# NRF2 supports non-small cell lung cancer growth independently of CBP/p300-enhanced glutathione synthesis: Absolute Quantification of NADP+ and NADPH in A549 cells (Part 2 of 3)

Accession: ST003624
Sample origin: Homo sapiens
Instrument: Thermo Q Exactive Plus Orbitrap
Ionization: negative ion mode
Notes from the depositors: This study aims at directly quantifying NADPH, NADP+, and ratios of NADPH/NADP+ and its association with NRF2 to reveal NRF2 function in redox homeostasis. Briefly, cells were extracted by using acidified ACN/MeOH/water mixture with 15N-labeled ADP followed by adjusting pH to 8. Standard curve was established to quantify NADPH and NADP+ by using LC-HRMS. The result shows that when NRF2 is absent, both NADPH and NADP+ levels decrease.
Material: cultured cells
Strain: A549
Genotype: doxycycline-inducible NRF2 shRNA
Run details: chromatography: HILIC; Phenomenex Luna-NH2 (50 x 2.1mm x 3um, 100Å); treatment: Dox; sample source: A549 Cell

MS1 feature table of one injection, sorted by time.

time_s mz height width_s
16 94.981 1.1e6 1
16 73.030 5.7e5 2
16 155.002 2.6e5 2
17 132.982 6.9e5 4
17 157.054 1.1e5 3
17 154.941 7.5e4 6
17 172.112 6.1e4 5
17 155.947 1.0e6 3
17 216.985 9.5e4 5
18 132.982 6.7e5 2
19 94.981 1.1e6 4
19 76.970 4.2e5 2
19 135.971 1.4e6 8
20 172.104 7.9e4 8
20 217.023 6.9e4 6
21 312.172 6.1e4 9
21 94.981 1.0e6 5
21 157.054 8.2e4 4
21 76.970 3.7e5 5
22 172.082 3.9e5 2
22 202.030 8.5e4 3
22 135.971 1.1e6 4
22 136.937 4.2e5 2
22 199.007 8.6e4 4
22 148.008 1.3e6 3
22 155.002 2.5e5 9
23 281.108 1.3e5 2
23 216.986 1.1e5 6
23 216.983 9.0e4 3
23 419.282 8.2e4 2
23 132.982 8.7e5 4
23 80.965 1.5e5 5
23 726.967 6.9e4 3
23 695.313 3.3e5 5
23 375.996 3.2e5 4
23 442.980 1.4e5 2
23 378.986 1.2e5 2
23 552.332 1.1e5 2
23 147.068 5.8e4 2
23 456.996 7.9e5 3
23 554.347 5.1e5 3
23 371.120 2.7e5 4
23 582.379 2.5e5 4
23 580.362 2.4e5 3
23 311.099 2.4e5 6
23 214.145 2.0e5 5
23 359.015 1.5e5 3
23 812.493 9.8e4 2
23 69.940 6.7e4 3
23 540.331 6.1e4 2
24 436.246 1.7e6 2
24 338.999 2.5e5 4
24 524.983 8.5e4 1
24 523.260 8.4e4 3
24 96.977 4.0e5 3
24 284.991 1.5e6 4
24 224.028 1.0e6 3
24 125.098 7.1e5 5
24 233.106 5.2e5 2
24 320.162 2.8e5 3
24 313.079 2.7e5 2
24 621.002 2.2e5 4
24 89.025 2.1e5 2
24 302.999 2.0e5 5
24 286.974 1.6e5 2
24 404.233 8.7e4 2
24 187.111 8.1e4 2
25 83.025 7.9e5 2
25 488.238 6.3e5 2
25 421.003 4.6e5 3
25 283.029 3.8e5 5
25 343.170 1.9e5 2
25 235.103 1.8e5 1
25 204.971 9.7e4 1
25 246.981 1.0e6 8
25 366.994 9.4e5 4
25 240.059 9.2e5 2
25 93.563 6.4e5 2
25 241.057 5.8e5 3
25 358.212 3.7e5 2
25 458.276 3.1e5 1
25 241.039 2.7e5 3
25 795.503 2.0e5 2
25 126.996 1.9e5 5
25 108.569 1.9e5 2
25 247.170 1.7e5 4
25 554.962 1.1e5 2
25 228.151 8.3e4 2
25 417.251 1.7e6 2
25 809.520 1.3e6 2
25 568.978 7.1e5 4
25 531.000 6.1e5 4
25 372.229 5.9e5 2
25 216.124 5.7e5 2
25 414.262 4.9e5 2
25 569.232 4.0e5 1
25 538.999 3.4e5 5
25 289.178 3.0e5 2
25 503.006 2.7e5 2
25 285.182 2.3e5 2
25 297.047 2.2e5 2
25 385.002 2.0e5 3
25 198.114 1.9e5 2
25 376.225 1.8e5 2
25 263.097 1.5e5 5
25 447.035 1.5e5 4
25 93.814 1.2e5 2
25 336.965 9.5e4 2
26 99.007 1.8e6 3
26 428.277 1.3e6 3
26 170.119 1.2e6 4
26 448.997 1.0e6 4
26 523.328 8.7e5 4
26 527.324 6.3e5 4
26 559.397 5.9e5 2
26 537.344 5.2e5 5
26 494.302 4.9e5 4
26 383.256 4.8e5 4
26 572.249 4.6e5 4
26 323.234 4.6e5 2
26 197.130 4.3e5 4
26 485.396 4.1e5 2
26 486.975 3.8e5 5
26 513.308 3.7e5 3
26 430.293 3.6e5 4
26 416.277 3.4e5 4
26 240.136 3.0e5 4
26 387.251 2.7e5 2
26 454.271 2.6e5 3
26 365.032 2.5e5 4
26 599.382 2.4e5 3
26 572.392 2.4e5 4
26 495.299 2.3e5 4
26 369.240 2.3e5 2
26 406.249 2.0e5 4
26 480.287 1.9e5 5
26 232.966 1.9e5 5
26 555.352 1.9e5 6
26 225.008 1.8e5 4
26 372.276 1.7e5 1
26 142.124 1.7e5 4
26 337.236 1.3e5 2
26 84.991 1.2e5 2
26 497.313 1.8e6 4
26 433.297 8.8e5 3
26 419.282 8.2e5 3
26 407.281 8.1e5 3
26 401.267 7.5e5 4
26 485.312 7.4e5 3
26 449.291 7.0e5 4
26 427.293 6.0e5 4
26 509.313 4.8e5 4
26 732.984 4.6e5 3
26 553.339 4.3e5 2
26 539.324 4.2e5 5
26 467.302 4.0e5 4
26 525.308 3.9e5 4
26 525.344 3.9e5 4
26 91.030 3.6e5 4
26 388.271 3.2e5 4
26 463.308 3.1e5 4
26 314.969 2.5e5 7
26 579.967 2.4e5 4
26 447.275 2.4e5 2
26 600.971 2.2e5 6
26 541.339 2.0e5 4
26 404.266 1.9e5 3
26 718.968 1.7e5 3
26 636.967 1.6e5 2
26 453.288 1.5e5 4
26 644.963 1.4e5 5
26 468.287 6.1e5 5
26 650.981 5.4e5 4
26 628.023 2.9e5 3
26 200.129 2.4e5 4
26 702.974 1.9e5 2
26 156.054 1.6e5 3
26 512.989 1.5e5 2
26 271.167 1.4e5 3
26 628.966 1.2e5 4
26 304.990 1.2e5 5
26 465.286 1.1e5 3
27 791.024 1.5e5 2
27 639.956 1.1e5 4
27 276.992 1.3e6 19
27 358.995 1.2e6 18
27 709.023 4.9e5 3
27 387.000 4.8e5 2
27 680.958 4.0e5 6
27 144.025 3.4e5 5
27 126.997 2.7e5 5
27 222.999 1.9e5 5
27 265.017 1.8e5 5
27 635.994 1.8e5 2
27 888.990 1.6e5 2
27 865.029 1.6e5 2
27 496.011 1.5e5 4
27 223.045 1.5e5 2
27 599.964 1.3e5 3
27 109.041 1.3e5 3
27 436.965 1.2e5 4
27 63.891 1.1e5 2
27 134.047 9.9e5 1
27 256.167 7.8e5 5
27 181.014 1.6e5 4
27 356.186 1.1e5 3
27 420.284 1.1e5 3
27 120.057 1.0e5 2
27 66.018 1.2e5 2
28 475.307 2.0e5 6
28 106.041 2.0e5 4
28 682.974 1.6e5 4
28 489.286 1.5e5 2
28 198.104 1.5e5 2
28 606.971 1.3e5 3
28 565.340 1.3e5 2
28 176.043 5.5e5 5
28 389.266 5.0e5 4
28 257.047 3.7e5 5
28 537.308 2.3e5 3
28 569.335 2.1e5 4
28 176.929 1.8e5 6
28 583.350 1.6e5 2
28 287.162 1.6e5 2
28 181.135 1.6e5 2
28 187.107 1.4e5 2
28 257.070 3.6e5 5
28 199.145 2.9e5 4
28 119.017 2.3e5 4
28 173.958 1.5e5 2
28 68.014 1.3e5 3
28 428.294 1.3e5 4
29 271.086 1.5e6 5
29 207.070 9.7e5 5
29 193.054 7.6e5 5
29 215.138 5.5e5 4
29 245.151 4.9e5 5
29 92.026 3.8e5 3
29 172.081 3.4e5 2
29 357.156 3.2e5 2
29 172.095 3.2e5 2
29 518.968 2.5e5 5
29 477.287 2.5e5 3
29 425.180 2.1e5 3
29 254.091 1.8e5 3
29 470.216 1.7e5 4
29 748.946 1.6e5 3
29 353.089 1.5e5 4
29 510.316 1.5e5 3
29 301.167 1.3e5 3
29 296.083 1.4e6 2
29 285.101 1.2e6 6
29 500.280 1.2e6 2
29 342.088 7.1e5 2
29 297.135 6.6e5 3
29 166.994 6.5e5 20
29 450.981 6.3e5 7
29 524.279 3.8e5 2
29 172.096 3.5e5 2
29 213.056 3.4e5 2
29 235.182 3.2e5 2
29 461.292 2.9e5 4
29 491.302 2.9e5 4
29 582.283 2.5e5 2
29 480.310 2.3e5 1
29 439.195 2.0e5 2
29 567.318 1.9e5 1
29 286.974 1.6e5 3
29 253.075 1.5e5 5
29 567.355 1.5e5 4
29 199.170 1.4e5 2
29 658.977 1.3e5 3
29 510.298 1.3e5 2
29 440.950 1.1e5 2
29 131.062 1.1e5 3
29 478.294 5.2e5 2
29 436.284 5.2e5 2
29 107.037 4.8e5 3
29 368.977 3.2e5 5
29 226.135 3.1e5 3
29 174.059 2.3e5 4
29 268.182 1.9e5 3
29 241.075 1.8e5 2
29 539.360 1.7e5 4
29 222.135 1.3e5 2
29 403.001 1.1e5 4
29 100.934 1.1e5 2
29 228.151 1.0e5 2
30 61.228 7.7e5 2
30 65.015 1.8e6 2
30 101.061 1.0e5 3
30 561.981 1.7e5 5
30 328.985 1.7e6 10
30 141.001 9.1e5 7
30 141.034 8.7e5 6
30 396.972 8.4e5 10
30 614.987 7.0e5 7
30 113.022 6.2e5 4
30 223.006 6.0e5 4
30 388.156 4.7e5 2
30 702.973 4.1e5 4
30 762.961 3.9e5 6
30 277.029 2.6e5 5
31 495.008 1.2e6 14
31 413.003 1.1e6 15
31 248.997 8.3e5 10
31 567.987 7.8e5 4
31 532.984 6.1e5 7
31 594.991 5.4e5 2
31 620.969 5.2e5 1
31 844.965 4.7e5 9
31 635.015 4.7e5 10
31 518.022 4.4e5 8
31 122.023 3.8e5 19
31 471.009 3.5e5 11
31 653.990 3.4e5 2
31 403.021 3.4e5 4
31 112.052 3.1e5 4
31 511.026 1.8e5 4
31 442.002 1.8e5 3
31 529.039 1.7e5 2
31 642.981 1.5e6 11
31 282.120 1.2e6 5
31 331.000 1.2e6 15
31 478.975 1.1e6 14
31 61.227 1.0e6 1
31 141.028 8.7e5 4
31 709.980 8.4e5 5
31 627.978 7.6e5 3
31 485.025 5.8e5 10
31 108.007 5.5e5 12
31 586.975 5.3e5 4
31 326.111 5.3e5 3
31 743.974 5.2e5 1
31 635.993 4.8e5 1
31 473.282 4.8e5 2
31 577.008 4.3e5 5
31 669.480 3.4e5 3
31 784.976 3.2e5 3
31 661.971 2.9e5 4
31 773.497 2.5e5 3
31 554.015 2.3e5 3
31 73.003 1.9e5 2
31 272.013 1.2e6 11
31 806.989 8.9e5 8
31 567.028 7.6e5 8
31 696.990 6.0e5 15
31 792.485 4.2e5 2
32 223.011 1.5e6 11
32 821.505 6.3e5 7
32 304.995 5.8e5 5
32 854.997 4.8e5 3
32 71.014 1.6e6 2
32 608.989 1.0e6 9
32 802.517 6.8e5 4
32 546.020 6.0e5 10
32 447.036 3.1e5 10
32 319.039 2.6e5 5
32 71.024 2.6e5 2
32 658.002 1.8e6 9
32 61.227 1.6e6 2
32 657.499 1.2e6 7
32 206.005 1.0e6 8
32 645.519 9.8e5 5
32 791.984 6.8e5 4
32 791.026 6.6e5 6
32 725.989 3.4e5 3
32 609.490 3.3e5 3
32 88.564 2.2e5 2
32 64.808 1.9e5 8
33 604.015 1.9e6 6
33 780.002 1.8e6 7
33 533.993 1.5e6 9
33 862.004 1.0e6 5
33 464.016 8.9e5 11
33 749.033 8.0e5 7
33 649.032 7.8e5 6
33 375.015 7.2e5 10
33 636.044 7.1e5 6
33 293.012 6.1e5 4
33 673.029 5.3e5 8
33 650.492 4.3e5 4
33 732.496 4.2e5 6
33 534.495 3.8e5 5
33 613.004 3.6e5 8
33 73.003 2.7e5 4
33 68.783 2.6e5 3
33 638.010 7.3e5 5
33 687.010 6.6e5 3
33 843.017 6.4e5 7
33 597.008 2.8e5 5
33 261.059 1.8e6 4
33 365.268 1.6e6 2
33 831.036 1.0e6 3
33 70.339 6.7e5 2
33 662.011 6.2e5 3
33 604.518 5.8e5 6
33 888.992 5.4e5 9
33 325.184 5.3e5 3
33 452.015 4.7e5 5
